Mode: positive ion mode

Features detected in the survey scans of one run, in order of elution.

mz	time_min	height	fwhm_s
161.969	14.08	4.7e0	4
149.024	14.09	6.1e0	5
284.920	14.10	2.0e1	4
101.010	14.10	1.1e1	10
707.488	14.10	9.1e0	5
273.181	14.10	4.1e0	5
114.016	14.10	1.3e1	3
223.994	14.11	3.6e1	8
311.256	14.11	1.8e1	5
540.442	14.11	4.3e0	5
186.984	14.12	3.7e1	7
144.983	14.12	1.5e1	4
580.643	14.12	3.0e0	4
483.289	14.13	7.1e0	5
452.410	14.14	1.1e1	4
575.390	14.14	6.7e0	6
141.958	14.15	3.0e1	6
399.321	14.15	1.0e1	4
284.914	14.16	2.2e1	3
113.518	14.16	8.1e0	3
494.798	14.16	4.1e0	4
687.133	14.16	4.1e0	4
187.985	14.16	4.1e0	5
117.968	14.17	1.2e1	4
101.511	14.17	1.0e1	9
128.953	14.17	7.1e0	11
448.250	14.18	2.0e1	4
466.269	14.18	2.0e1	9
245.883	14.18	1.9e1	5
154.971	14.18	1.7e1	8
656.623	14.19	5.1e0	4
186.986	14.20	3.3e1	4
101.072	14.20	2.1e1	9
270.100	14.20	1.9e1	11
506.469	14.20	4.1e0	4
180.000	14.20	3.0e0	6
505.252	14.21	1.6e1	4
311.262	14.21	2.9e1	6
144.986	14.21	1.3e1	5
156.984	14.21	9.1e0	5
